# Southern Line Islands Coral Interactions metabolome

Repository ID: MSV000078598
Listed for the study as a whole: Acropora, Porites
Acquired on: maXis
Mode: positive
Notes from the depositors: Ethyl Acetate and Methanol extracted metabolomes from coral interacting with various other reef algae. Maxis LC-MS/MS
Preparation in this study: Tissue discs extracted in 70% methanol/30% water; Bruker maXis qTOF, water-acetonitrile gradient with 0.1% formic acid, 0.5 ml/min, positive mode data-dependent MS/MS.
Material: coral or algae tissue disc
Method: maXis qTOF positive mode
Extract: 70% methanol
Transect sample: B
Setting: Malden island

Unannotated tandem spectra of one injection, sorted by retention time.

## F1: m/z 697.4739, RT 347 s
high (30-100%): [695.457, 697.472]
mid (10-30%): [439.284]
low (0-10%): [117.112, 225.188, 233.224, 237.156, 265.302, 279.093, 311.230, 321.107, 357.224, 375.112, 428.285, 437.270, 480.913, 512.656, 521.382, 530.626, 541.400, 551.347, 632.516]

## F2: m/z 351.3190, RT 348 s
high (30-100%): [94.034, 121.124, 123.075, 131.109, 145.128, 147.146, 159.145, 161.162, 201.203, 211.084, 349.255]
mid (10-30%): [93.102, 106.094, 134.057, 135.143, 159.114, 169.078, 213.204, 217.210, 253.889, 300.149, 312.967]

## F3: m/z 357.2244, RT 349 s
high (30-100%): [93.089, 138.050, 143.034, 156.063, 158.064, 159.028, 160.049, 191.059, 195.134, 197.144, 199.072, 203.059, 214.149, 228.102, 237.101, 275.170, 276.179, 284.164, 293.106, 293.136, 311.124, 357.226]

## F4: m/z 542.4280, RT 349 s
high (30-100%): [184.107]
mid (10-30%): [185.113, 237.260, 437.289]
low (0-10%): [64.935, 81.887, 111.081, 117.063, 125.023, 144.904, 159.161, 181.967, 205.163, 209.056, 225.191, 274.171, 289.118, 354.869, 355.000, 378.102, 481.372, 503.369]

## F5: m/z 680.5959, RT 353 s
high (30-100%): [680.590]
mid (10-30%): [103.074, 198.126, 253.198, 297.225, 305.132, 348.746, 437.275, 488.366, 615.452]
low (0-10%): [107.106, 135.140, 267.202, 289.226, 337.271, 346.234, 375.101, 502.651, 575.732, 619.077, 635.342, 674.898]

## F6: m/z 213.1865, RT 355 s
high (30-100%): [105.087, 107.106, 111.066, 119.109, 125.080, 133.091, 135.140, 139.032, 139.996, 143.968, 150.990, 157.002, 158.121, 159.134, 175.971, 183.124, 196.103]
mid (10-30%): [109.016, 138.990]
low (0-10%): [108.101]

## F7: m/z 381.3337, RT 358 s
high (30-100%): [171.095, 172.099, 173.109, 243.109, 381.336]
mid (10-30%): [123.103, 128.067, 131.025, 145.129, 156.068, 159.026, 173.039, 176.111, 194.201, 203.218, 207.069, 219.077, 237.045, 242.104, 267.140, 319.241, 323.215]

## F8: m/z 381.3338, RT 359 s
high (30-100%): [171.093, 381.334]
mid (10-30%): [97.046, 113.013, 113.081, 119.113, 123.106, 127.056, 133.123, 134.126, 136.958, 147.061, 161.164, 165.099, 203.136, 249.204, 293.217, 319.198, 319.284, 327.668, 340.033, 365.217]

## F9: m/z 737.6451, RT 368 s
high (30-100%): [737.646]
mid (10-30%): [163.067, 175.169, 184.116, 297.188, 466.964, 483.522, 660.584]
low (0-10%): [276.175, 277.234, 289.199, 319.213, 321.118, 363.253, 380.195, 389.256, 394.347, 399.287, 422.362, 450.839, 565.348, 577.988]

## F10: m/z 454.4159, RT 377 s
high (30-100%): [104.125]
mid (10-30%): [91.893, 105.123, 125.025, 132.115, 137.121, 138.980, 139.133, 167.100, 180.023, 184.109, 185.171, 209.174, 267.183, 277.244, 287.246, 291.709, 313.322, 331.154, 357.115, 414.204, 454.419]

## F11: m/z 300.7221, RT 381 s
high (30-100%): [104.125, 109.099, 113.148, 117.094, 125.023, 125.044, 128.859, 132.126, 155.119, 156.063, 171.021, 175.128, 180.991, 184.106, 184.982, 203.053, 206.103, 227.106, 238.168, 240.141, 252.186, 278.977]

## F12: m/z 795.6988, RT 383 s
high (30-100%): [104.126, 364.297, 371.298, 383.299, 503.374, 528.427, 595.354, 606.160, 792.006, 795.703]
mid (10-30%): [184.111, 210.163, 238.903, 253.144, 281.196, 304.180, 451.325, 525.385, 560.390, 565.656, 590.463, 590.933]

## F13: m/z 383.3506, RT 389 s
high (30-100%): [104.126, 114.086, 117.091, 118.155, 119.102, 124.073, 125.084, 133.096, 137.085, 143.060, 161.162, 163.142, 175.040, 181.153, 195.175, 285.198, 293.272, 348.204]
mid (10-30%): [107.104, 111.137, 121.089, 259.043]

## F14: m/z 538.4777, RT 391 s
high (30-100%): [99.002, 104.125, 119.110, 123.069, 123.102, 181.061, 184.111, 193.007, 211.180, 245.205, 253.173, 267.179, 267.228, 273.180, 277.185, 367.285, 405.315, 405.384, 409.345, 413.179, 453.349, 538.478]

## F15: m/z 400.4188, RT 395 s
high (30-100%): [104.087, 137.165, 144.126, 147.149, 162.078, 197.871, 234.140, 239.174, 277.158, 283.317, 289.209, 296.353, 297.350, 353.120, 385.035, 400.419]
mid (10-30%): [91.072, 196.169, 212.957, 257.294, 324.010, 371.244]

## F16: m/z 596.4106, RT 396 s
high (30-100%): [208.036, 389.377, 491.347, 507.348, 509.361]
mid (10-30%): [107.102, 120.987, 133.112, 147.009, 184.108, 209.037, 387.361, 390.379, 427.357, 510.364, 534.374, 535.371, 536.262, 594.396, 596.416]
low (0-10%): [208.096, 490.346]

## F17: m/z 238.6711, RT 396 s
high (30-100%): [118.942, 135.144, 136.956, 136.972]
mid (10-30%): [107.073, 110.995, 124.133, 126.090, 140.949, 154.972, 162.978, 163.136, 174.978, 175.990, 185.166, 190.999, 191.167, 196.142, 197.132, 199.004, 223.128, 225.089]

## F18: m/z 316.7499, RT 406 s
high (30-100%): [187.142, 204.947, 260.706]
mid (10-30%): [107.102, 124.067, 149.062, 158.069, 171.159, 177.095, 186.047, 210.088, 222.172, 229.024, 241.801, 242.231, 259.184, 261.207, 269.711, 270.305, 293.118, 301.181, 308.322]

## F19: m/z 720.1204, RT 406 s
high (30-100%): [482.454, 483.461, 501.928, 504.441]
mid (10-30%): [104.125, 261.201, 271.163, 273.232, 324.254, 445.352, 446.366, 485.485, 499.336, 501.441, 502.459, 505.446, 506.436, 514.903, 520.405, 528.446, 627.355, 718.611]

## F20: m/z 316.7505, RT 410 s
high (30-100%): [130.111, 133.091, 135.147, 139.140, 142.045, 143.117, 151.068, 188.958, 190.084, 194.959, 195.042, 196.026, 197.063, 203.982, 226.165, 252.151, 259.156, 260.707, 261.191, 269.021, 281.102, 315.224]

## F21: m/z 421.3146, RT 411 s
high (30-100%): [147.008, 221.095, 321.207, 419.359, 421.317]
mid (10-30%): [100.131, 141.115, 180.181, 203.081, 249.160, 284.221, 293.191, 299.140, 333.349, 371.313, 389.343]
low (0-10%): [133.091, 133.107, 245.782, 261.207, 311.138, 349.270]

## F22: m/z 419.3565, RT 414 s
high (30-100%): [419.359]
mid (10-30%): [179.172, 293.192]
low (0-10%): [121.086, 131.114, 133.091, 135.078, 144.992, 147.009, 154.971, 171.105, 172.155, 189.130, 241.909, 251.175, 316.151, 331.327, 334.222, 338.896, 357.307, 358.301, 389.346]

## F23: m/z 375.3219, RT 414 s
high (30-100%): [92.080, 105.085, 109.118, 116.847, 123.024, 135.145, 139.032, 158.956, 163.106, 165.015, 170.995, 180.168, 185.193, 197.169, 198.168, 204.056, 229.169, 234.174, 259.210, 263.994, 296.958, 375.317]

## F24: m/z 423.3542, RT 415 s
high (30-100%): [389.344, 390.345]
mid (10-30%): [121.089, 147.143, 177.165, 179.178, 193.126, 207.072, 207.170, 214.957, 221.147, 240.175, 241.185, 265.309, 279.979, 280.762, 307.306, 331.330, 335.239, 336.253, 349.335, 404.362]

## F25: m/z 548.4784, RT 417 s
high (30-100%): [104.127, 184.108]
mid (10-30%): [135.036, 171.086, 177.154, 207.115, 243.255, 264.256, 265.228, 291.288, 292.288, 293.250, 300.156, 323.215, 334.189, 345.020, 421.425, 431.240, 496.480, 511.931, 531.452, 545.529]

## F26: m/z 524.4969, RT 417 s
high (30-100%): [236.195, 524.497]
mid (10-30%): [83.082, 135.152, 139.099, 141.169, 153.120, 166.155, 184.110, 193.184, 215.138, 218.123, 237.199, 259.047, 271.170, 305.237, 334.673, 349.334, 389.308, 463.389, 479.347, 506.489]

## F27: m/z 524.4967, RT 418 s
high (30-100%): [184.109, 236.196, 524.494]
mid (10-30%): [140.104, 143.139, 144.133, 150.995, 161.159, 185.114, 200.159, 203.039, 207.135, 235.186, 283.246, 297.184, 376.930, 383.774, 427.359, 433.296, 506.476, 507.486, 508.519]

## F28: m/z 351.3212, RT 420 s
high (30-100%): [91.072, 103.086, 105.091, 107.073, 107.105, 111.102, 115.081, 117.090, 121.125, 123.101, 145.132, 147.145, 157.132, 164.155, 175.180, 179.178, 232.119, 261.214, 274.230, 282.198, 302.236, 349.341]

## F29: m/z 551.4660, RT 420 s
high (30-100%): [551.464]
mid (10-30%): [104.126, 121.124, 123.102, 189.125, 219.141, 223.039, 250.220, 275.104, 293.227, 335.340, 350.350, 354.104, 367.400, 375.333, 401.885, 519.416, 524.258, 532.361, 548.483, 549.473, 549.512]

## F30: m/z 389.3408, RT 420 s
high (30-100%): [125.075, 131.121, 149.052, 151.061, 182.965, 186.085, 191.104, 195.103, 236.208, 254.985, 261.149, 267.212, 276.168, 278.130, 278.283, 295.187, 300.221, 328.295, 345.276, 346.423, 355.368, 387.330]

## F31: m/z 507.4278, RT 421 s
high (30-100%): [104.126, 507.428]
mid (10-30%): [140.918, 149.122, 184.106]
low (0-10%): [105.128, 125.019, 135.933, 157.114, 165.115, 258.317, 265.092, 267.170, 267.241, 278.904, 323.247, 330.260, 333.236, 339.354, 360.947, 413.184, 446.349]

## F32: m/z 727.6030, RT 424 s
high (30-100%): [727.602]
mid (10-30%): [113.083, 127.053, 135.136, 208.179, 263.199, 301.197, 304.149, 335.282, 355.308, 376.319, 389.335, 392.385, 397.166, 399.338, 449.403, 483.203, 520.396, 535.414, 638.367, 640.528, 699.157]

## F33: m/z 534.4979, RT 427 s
high (30-100%): [104.126, 184.112, 534.498]
mid (10-30%): [111.100, 124.895, 154.031, 166.109, 211.139, 211.209, 240.143, 253.129, 260.278, 291.281, 307.250, 337.278, 349.765, 374.303, 397.714, 426.121, 431.918, 476.067, 531.497]

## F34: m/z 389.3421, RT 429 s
high (30-100%): [98.997, 123.144, 131.080, 133.125, 134.126, 136.960, 148.141, 149.053, 157.127, 159.121, 167.100, 176.139, 176.992, 193.129, 200.148, 250.224, 281.136, 315.217, 344.898, 375.097, 386.383, 387.260]

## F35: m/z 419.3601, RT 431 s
high (30-100%): [419.360]
mid (10-30%): [293.195]
low (0-10%): [131.117, 155.097, 181.104, 198.123, 199.134, 216.155, 233.233, 258.019, 277.241, 289.277, 292.190, 294.222, 333.224, 334.230, 359.318, 362.366, 375.433, 386.242, 405.247, 417.391]

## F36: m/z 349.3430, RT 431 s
high (30-100%): [123.102, 179.179, 293.269]
mid (10-30%): [109.087, 121.128, 122.097, 187.178, 193.201, 294.272, 349.342]
low (0-10%): [109.124, 122.132, 124.107, 136.107, 149.124, 172.082, 192.988, 230.194, 233.236, 247.188, 262.183, 307.285]

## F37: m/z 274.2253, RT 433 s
high (30-100%): [136.957, 154.973]
mid (10-30%): [113.910, 118.943, 143.060, 164.997, 165.084, 172.033, 172.987, 174.978, 176.159, 192.992, 193.998, 195.014, 197.021, 207.072, 208.996, 211.128, 212.164, 255.134, 261.072, 274.224]

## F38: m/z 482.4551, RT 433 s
high (30-100%): [104.127, 125.024, 139.095, 139.135, 167.095, 184.108, 211.009, 212.118, 214.161, 218.153, 220.991, 268.711, 278.210, 290.984, 291.227, 306.267, 312.387, 443.319, 461.330, 463.346, 479.332, 480.388]

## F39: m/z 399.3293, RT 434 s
high (30-100%): [95.101, 100.039, 109.126, 128.083, 135.075, 147.107, 149.156, 167.139, 207.144, 213.035, 219.141, 231.132, 267.209, 289.243, 294.244, 295.228, 301.233, 303.185, 311.374, 364.411, 379.931, 386.168]

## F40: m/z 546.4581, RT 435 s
high (30-100%): [104.128, 108.964, 139.095, 147.009, 166.116, 184.106, 236.048, 239.140, 258.163, 277.235, 279.183, 331.310, 367.396, 377.344, 413.766, 441.815, 461.324, 461.394, 479.343, 485.441, 487.372, 507.298]

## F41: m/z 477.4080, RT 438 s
high (30-100%): [123.069, 125.155, 159.008, 233.151, 257.135, 271.029, 274.730, 281.243, 285.242, 330.727, 381.749, 394.829, 405.370, 406.816, 407.438, 414.670, 435.865, 443.331, 454.838, 475.395, 475.434, 477.413]

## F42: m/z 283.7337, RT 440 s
high (30-100%): [104.127, 113.011, 131.110, 167.072, 195.139, 205.934, 209.192, 217.148, 247.727, 275.227]
mid (10-30%): [76.065, 123.142, 136.953, 139.140, 148.994, 171.000, 184.108, 209.970, 213.035, 214.998, 223.030, 280.129]

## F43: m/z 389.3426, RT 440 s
high (30-100%): [104.127, 132.124, 145.127, 151.130, 162.984, 184.113, 193.140, 206.149, 209.140, 212.167, 232.195, 237.027, 272.194, 274.724, 275.230, 276.172, 277.254, 279.173, 283.732, 322.193, 349.341, 372.331]

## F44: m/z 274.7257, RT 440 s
high (30-100%): [104.127, 135.147, 136.958, 154.972, 162.979, 180.992, 184.104, 192.994, 193.145, 273.224]
mid (10-30%): [109.120, 112.863, 121.046, 126.117, 131.025, 144.133, 156.018, 194.134, 199.007, 224.111, 229.021, 240.084]

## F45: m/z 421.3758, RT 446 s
high (30-100%): [104.125, 121.124, 123.104, 135.029, 143.115, 180.122, 309.264, 310.377, 331.328, 332.252, 333.265, 403.362, 419.318, 419.361, 421.374]
mid (10-30%): [161.126, 166.969, 184.108, 186.123, 252.227, 282.148, 403.398]

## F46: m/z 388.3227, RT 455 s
high (30-100%): [276.173, 341.245, 388.321]
mid (10-30%): [109.084, 133.123, 141.093, 147.149, 155.102, 159.155, 171.146, 176.149, 184.154, 185.168, 194.151, 211.189, 275.134, 301.258, 331.245, 341.388, 342.246, 342.854, 359.264]

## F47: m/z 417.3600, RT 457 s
high (30-100%): [347.262, 403.360, 417.365]
mid (10-30%): [131.112, 141.018, 157.126, 171.125, 219.186, 221.102, 237.141, 260.156, 264.185, 273.213, 277.228, 300.936, 318.250, 326.289, 331.364, 333.196, 333.258, 345.246, 415.432]

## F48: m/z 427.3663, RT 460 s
high (30-100%): [131.028, 149.043, 151.100, 165.192, 170.135, 177.161, 177.204, 187.045, 191.142, 193.143, 244.893, 249.101, 251.122, 273.137, 274.234, 275.220, 301.245, 325.204, 325.384, 353.281, 357.279, 402.304]

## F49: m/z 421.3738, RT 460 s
high (30-100%): [123.139, 174.046, 207.138, 215.117, 235.152, 309.186, 403.363, 419.267, 419.356, 419.385, 419.400]
mid (10-30%): [121.124, 148.967, 161.167, 207.158, 249.173, 277.228, 303.261, 317.668, 335.252, 364.419, 403.307]

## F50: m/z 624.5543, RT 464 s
high (30-100%): [303.292, 341.245, 342.251]
mid (10-30%): [175.181, 325.262, 326.266, 345.250]
low (0-10%): [159.145, 163.139, 211.183, 233.198, 249.176, 256.313, 282.225, 304.291, 343.278, 359.265, 361.297, 373.264, 441.823, 621.526, 622.512]

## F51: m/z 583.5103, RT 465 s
high (30-100%): [149.122, 169.132, 198.092, 222.166, 224.176, 253.217, 290.745, 331.284, 376.324, 379.854, 387.339, 403.291, 437.741, 583.504]
mid (10-30%): [117.113, 172.135, 201.158, 206.154, 229.145, 280.719, 326.282, 399.848]

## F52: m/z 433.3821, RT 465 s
high (30-100%): [349.266, 403.359]
mid (10-30%): [105.089, 111.140, 131.024, 141.093, 144.117, 147.145, 161.164, 197.068, 254.248, 281.817, 305.308, 333.306, 341.255, 369.188, 375.302, 409.381, 431.325, 431.373, 431.404, 433.385]

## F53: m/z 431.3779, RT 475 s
high (30-100%): [93.089, 145.132, 158.983, 169.077, 181.091, 185.077, 207.067, 209.177, 213.169, 214.257, 227.232, 249.197, 269.285, 283.195, 284.940, 287.212, 303.275, 304.246, 343.304, 355.310, 389.414, 415.319]

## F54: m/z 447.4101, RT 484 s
high (30-100%): [131.110, 149.166, 151.071, 173.104, 173.176, 215.106, 247.173, 249.195, 289.226, 333.273, 335.205, 335.286, 336.292, 357.325, 359.138, 359.336, 389.264, 389.332, 431.399, 432.400, 445.378, 445.420]

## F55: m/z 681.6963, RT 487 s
high (30-100%): [95.107, 146.133, 185.158, 193.134, 295.168, 304.222, 325.255, 326.284, 327.229, 332.670, 341.352, 350.279, 388.391, 404.355, 492.435, 538.525, 623.453, 653.679, 663.685, 664.688, 679.566, 681.702]

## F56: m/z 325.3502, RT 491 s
high (30-100%): [105.090, 111.083, 117.094, 118.092, 129.095, 131.108, 133.121, 141.013, 143.112, 145.127, 147.071, 151.041, 157.133, 159.151, 160.150, 173.165, 183.154, 185.055, 189.204, 213.192, 233.160, 325.352]

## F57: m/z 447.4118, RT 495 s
high (30-100%): [124.029, 125.080, 128.087, 155.105, 181.064, 204.201, 205.127, 235.174, 239.109, 255.134, 335.282, 336.277, 339.303, 358.331, 363.280, 373.338, 389.351, 390.385, 410.715, 432.402, 445.379, 445.435]

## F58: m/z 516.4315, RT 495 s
high (30-100%): [202.163, 213.118, 248.177, 266.185, 281.196, 400.323, 453.472, 456.399, 516.434]
mid (10-30%): [109.132, 132.128, 161.819, 167.064, 181.099, 182.126, 305.327, 344.249, 360.323, 458.436, 459.409, 467.821, 470.408]

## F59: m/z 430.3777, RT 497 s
high (30-100%): [107.069, 136.144, 149.160, 157.129, 187.958, 192.220, 209.126, 217.134, 249.151, 271.229, 318.231, 319.243, 334.200, 337.355, 341.392, 345.254, 360.308, 371.347, 391.022, 404.443, 428.447, 430.380]

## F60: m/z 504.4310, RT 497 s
high (30-100%): [444.397, 504.429]
mid (10-30%): [107.085, 109.120, 179.106, 192.176, 236.172, 251.216, 252.129, 256.200, 274.728, 275.174, 276.176, 281.219, 305.306, 351.238, 392.281, 392.291, 405.412, 440.440, 442.365, 501.451]

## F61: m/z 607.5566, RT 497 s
high (30-100%): [118.103, 119.108, 131.113, 133.129, 137.172, 145.129, 147.150, 149.125, 161.130, 201.200, 214.219, 233.179, 241.248, 253.240, 257.247, 262.225, 305.263, 333.305, 334.307, 516.499, 605.512, 607.552]

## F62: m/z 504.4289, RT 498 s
high (30-100%): [117.096, 218.160, 234.152, 236.177, 254.190, 332.244, 388.316, 392.280, 444.395, 444.480, 445.395, 501.484, 501.527, 502.416, 504.428]
mid (10-30%): [116.063, 135.108, 179.181, 237.176, 276.183, 372.354, 417.378]

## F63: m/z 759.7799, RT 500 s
high (30-100%): [107.107, 109.122, 119.107, 131.112, 145.130, 157.132, 171.149, 337.355, 339.379, 341.388, 351.369, 352.372, 369.389, 385.387, 386.386, 395.370, 407.362, 408.387, 438.366]
mid (10-30%): [226.994, 313.351, 392.886]
